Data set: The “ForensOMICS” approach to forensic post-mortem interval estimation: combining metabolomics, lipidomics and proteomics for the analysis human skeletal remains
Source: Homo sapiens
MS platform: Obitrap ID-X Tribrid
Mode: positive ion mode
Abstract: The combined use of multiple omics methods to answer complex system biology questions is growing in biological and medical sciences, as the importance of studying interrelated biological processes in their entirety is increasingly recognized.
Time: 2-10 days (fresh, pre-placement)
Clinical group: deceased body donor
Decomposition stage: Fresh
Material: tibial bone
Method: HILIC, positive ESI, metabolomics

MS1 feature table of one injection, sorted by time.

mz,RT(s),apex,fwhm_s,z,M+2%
439.2293,646,1.1e5,6,1,-
791.5580,646,9.9e4,8,-,-
328.2322,646,9.6e4,22,-,-
652.4098,646,9.1e4,13,-,-
813.5706,646,8.5e4,5,1,-
372.2590,646,8.4e4,21,1,-
601.9396,646,7.7e4,39,-,-
416.2848,646,6.9e4,12,-,-
192.1378,646,6.9e4,25,-,-
527.9032,646,6.9e4,13,2,-
284.2060,646,6.7e4,48,-,-
460.3111,646,6.2e4,12,-,-
504.3370,646,5.3e4,8,-,-
202.1909,646,5.2e4,5,-,-
860.6645,646,4.5e4,2,-,-
563.4013,646,4.5e4,4,-,-
577.3658,646,4.2e4,2,2,-
548.7265,646,4.2e4,9,-,-
687.9321,646,4.0e4,8,-,-
150.0133,648,6.7e4,5,-,-
125.9859,648,2.2e5,8,-,-
356.2399,648,5.7e4,6,-,-
173.4585,648,5.6e4,7,-,-
379.2086,649,5.0e4,5,-,-
202.1656,652,2.7e5,4,1,-
557.9134,652,6.3e4,18,-,-
594.4436,652,6.2e4,5,-,-
552.3507,652,5.0e4,2,-,-
534.0506,652,4.9e4,2,-,-
567.2870,652,4.4e4,6,-,-
580.4286,652,4.2e4,3,-,-
558.2654,652,4.0e4,4,1,-
389.2570,652,3.9e4,9,-,-
257.1965,654,4.9e4,4,-,-
523.3343,654,3.9e4,2,-,-
131.1287,659,1.1e5,5,-,-
285.2026,659,6.7e4,4,-,-
186.1344,662,5.8e4,5,-,-
125.9859,664,2.5e5,14,-,-
220.1498,664,8.6e4,6,3,-
356.9087,670,4.1e4,97,-,-
401.2613,671,4.4e4,12,-,-
259.1870,672,1.0e5,6,1,-
709.9448,673,4.1e4,5,-,-
173.4608,678,4.3e4,9,-,-
303.8828,691,1.1e5,14,-,-
494.8106,691,6.3e4,12,-,-
288.9211,709,1.7e5,110,-,-
220.9339,709,1.0e5,119,-,-
202.2272,709,5.0e4,8,-,-
350.8918,709,4.9e4,53,-,-
152.9467,712,4.8e4,110,-,-
143.9964,714,1.2e5,65,-,-
174.1344,716,1.4e5,5,1,-
118.0858,719,2.0e5,3,-,-
343.8744,721,4.6e4,76,-,-
231.1559,725,4.3e4,5,-,-
173.4591,725,5.3e4,4,-,-
143.9964,726,1.3e5,17,-,-
156.0763,731,4.0e4,16,-,-
282.9042,732,4.2e4,69,-,-
140.9953,741,4.6e4,20,-,-
173.4592,741,4.0e4,3,-,-
303.8828,743,1.3e5,12,-,-
471.7945,743,6.9e4,10,-,-
240.1798,743,5.6e4,36,-,-
563.0670,743,4.8e4,2,-,-
287.8601,749,5.4e4,21,-,-
164.9200,750,7.6e4,34,-,-
294.8775,750,4.1e4,11,-,-
226.8903,751,4.3e4,15,-,-
184.9849,751,1.2e5,20,-,-
139.9874,751,7.3e4,29,-,-
186.9804,751,5.5e4,20,-,-
161.9691,751,4.5e4,27,-,-
143.9585,751,4.1e4,19,-,-
382.8367,754,4.1e4,5,-,-
142.9381,754,1.4e5,23,-,-
292.9412,756,7.1e4,14,-,-
486.8576,756,5.2e4,10,-,-
366.9091,756,9.2e4,9,-,-
252.9763,756,7.0e4,6,-,-
248.0209,756,6.0e4,5,-,-
481.9021,756,5.2e4,7,-,-
367.9706,756,4.4e4,5,-,-
601.8509,756,4.2e4,6,-,-
257.9317,756,4.2e4,10,-,-
482.9639,756,4.2e4,5,-,-
363.0149,756,4.1e4,4,-,-
269.9252,757,4.7e4,13,-,-
496.8670,757,4.4e4,6,-,-
381.8736,757,1.4e5,8,-,-
501.8222,758,4.7e4,9,-,-
283.9057,758,4.7e4,12,-,-
386.8289,758,6.3e4,12,-,-
371.8644,759,7.0e4,15,-,-
403.8552,759,4.0e4,10,-,-
297.8965,765,5.4e4,23,-,-
262.8870,765,1.0e5,15,-,-
376.8198,765,5.2e4,15,-,-
747.5316,768,1.1e5,6,-,-
769.5442,768,6.7e4,16,-,-
682.4951,768,5.0e4,7,-,-
287.8601,768,4.2e4,17,-,-
164.9200,768,7.9e4,13,-,-
689.4897,768,6.0e4,16,-,-
275.8874,773,6.3e4,2,-,-
301.8877,773,5.6e4,4,-,-
293.8974,773,5.1e4,3,-,-
110.0083,777,2.0e5,4,-,-
202.9965,778,1.0e5,10,-,-
152.0355,778,4.8e4,14,-,-
129.0196,779,4.4e4,13,-,-
124.0866,794,4.0e4,2,-,-
294.8775,806,4.0e4,29,-,-
130.1586,813,2.3e5,20,-,-
226.8903,813,5.7e4,26,-,-
288.9209,814,6.6e4,29,-,-
118.0859,815,1.8e5,9,-,-
239.9659,819,4.3e4,35,-,-
125.9895,821,5.5e4,6,-,-
300.9146,821,6.0e4,19,-,-
316.9132,821,5.8e4,26,-,-
275.8868,821,5.3e4,21,-,-
405.8449,821,4.1e4,23,-,-
461.8020,822,6.9e4,14,-,-
144.9916,822,5.5e4,21,-,-
498.7993,822,4.0e4,13,-,-
362.8853,822,2.2e5,16,-,-
412.8623,822,1.8e5,20,-,-
386.8634,823,6.6e4,18,-,-
672.7766,823,4.5e4,12,-,-
325.9156,823,4.5e4,30,-,-
578.7897,823,4.1e4,9,-,-
344.8748,823,2.0e5,15,-,-
273.9538,823,9.9e4,17,-,-
516.8198,823,4.7e4,18,-,-
185.0228,823,4.4e4,31,-,-
250.9379,824,1.1e5,15,-,-
604.7894,824,8.8e4,9,-,-
307.9051,824,6.3e4,30,-,-
474.8322,825,2.2e5,13,1,-
385.9016,825,1.2e5,15,1,-
542.8191,825,9.7e4,15,-,-
129.9787,825,7.3e4,25,-,-
448.8333,825,6.8e4,16,-,-
734.7471,825,4.0e4,8,-,-
112.9780,825,5.8e4,27,-,-
130.1586,826,1.8e5,6,-,-
124.0866,826,7.4e4,3,-,-
182.9846,826,4.8e4,4,-,-
102.9699,827,1.2e5,34,-,-
162.0069,827,8.1e4,32,-,-
129.9808,827,4.5e4,22,-,-
118.0859,835,1.5e5,8,1,-
124.0866,836,2.5e5,2,-,-
141.9582,836,9.0e4,9,-,-
480.8493,837,6.3e4,44,-,-
124.0866,839,1.6e5,2,-,-
125.9893,840,4.3e4,2,-,-
118.0859,841,1.7e5,5,-,-
124.0866,846,5.2e4,2,-,-
118.0858,846,1.6e5,8,-,-
124.0866,850,5.1e4,2,-,-
124.0866,860,6.5e4,5,-,-
124.0866,869,1.3e5,2,-,-
303.8828,877,7.4e4,3,-,-
118.0859,882,2.4e5,32,-,-
141.9582,883,1.7e5,7,-,-
124.0866,883,1.7e5,2,-,-
124.0866,891,7.6e4,3,-,-
